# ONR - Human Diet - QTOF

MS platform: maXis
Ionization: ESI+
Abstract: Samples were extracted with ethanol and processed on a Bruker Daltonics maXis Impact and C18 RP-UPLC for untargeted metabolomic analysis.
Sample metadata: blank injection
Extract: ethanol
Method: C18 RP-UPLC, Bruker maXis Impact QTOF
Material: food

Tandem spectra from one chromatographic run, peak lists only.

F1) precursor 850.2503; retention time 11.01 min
355.071;999
356.071;330
371.101;315
299.062;255
359.029;241
223.063;241
357.068;193
429.088;191
285.010;178
341.017;170

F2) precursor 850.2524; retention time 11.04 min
355.071;999
356.070;460
371.102;419
299.064;342
359.029;317
223.066;251
429.090;243
357.067;197
372.104;180
285.008;134

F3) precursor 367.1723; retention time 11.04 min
367.171;999
237.111;821
221.116;565
179.108;549
165.053;476
181.082;439
209.080;403

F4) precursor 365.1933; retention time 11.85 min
365.189;999
363.176;846
307.154;679
193.082;644
121.062;511
123.041;511
90.976;446
363.259;397
163.070;381
237.114;362

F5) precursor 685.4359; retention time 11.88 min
685.435;999

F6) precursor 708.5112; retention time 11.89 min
551.329;999
607.391;890
663.455;790
495.266;770
608.394;446
664.456;339
496.271;303
552.332;286
439.207;161
497.271;89

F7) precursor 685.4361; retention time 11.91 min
685.435;999

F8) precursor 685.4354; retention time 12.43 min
685.436;999
123.041;66
683.617;65
181.083;64
237.113;51
211.094;43
683.443;42
255.121;39
682.569;38
683.325;37

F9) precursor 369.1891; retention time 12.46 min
123.041;999
183.063;406
223.096;339
369.188;337
237.109;317
283.267;311
181.082;289
179.069;261
311.147;250
138.063;217

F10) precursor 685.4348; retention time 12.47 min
685.434;999
683.426;97
683.338;81
683.537;56
209.079;53
683.639;51
237.114;48
197.077;43
253.104;38
239.093;34

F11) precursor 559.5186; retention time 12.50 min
559.518;999
557.371;58
557.438;55
181.086;52
557.484;47
137.057;39
237.109;39
295.148;35
123.042;33
339.141;33

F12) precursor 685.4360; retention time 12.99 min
685.438;999
683.421;73
237.108;68
307.154;55
227.126;55
309.128;53
209.077;52
263.122;50
295.155;48
267.113;47

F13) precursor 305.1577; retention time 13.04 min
305.158;999
303.143;140
303.111;25

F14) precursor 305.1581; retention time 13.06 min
305.157;999
303.142;142
167.993;54
91.053;39
249.112;37
303.107;29

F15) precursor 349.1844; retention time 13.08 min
349.183;999
347.167;150
193.082;40
291.150;37
293.140;33
181.085;28
179.068;27
331.151;24
191.065;23
347.258;23

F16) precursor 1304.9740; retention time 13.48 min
701.960;999
703.961;384
711.952;255
1304.970;187
702.965;178
683.951;169
622.023;123
685.957;79
713.958;65
681.969;54

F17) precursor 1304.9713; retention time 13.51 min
701.963;999
703.957;508
1304.971;197
685.947;139
711.961;126
702.963;115
683.951;114
713.957;97
622.034;83
704.968;54

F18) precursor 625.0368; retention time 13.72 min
622.029;999
623.032;185
540.006;116
477.990;45
558.017;38
393.971;25
475.995;24
455.988;21

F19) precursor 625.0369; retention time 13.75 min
622.029;999
623.032;183
540.007;112
477.990;42
558.018;35
475.995;23
393.970;21
455.988;21
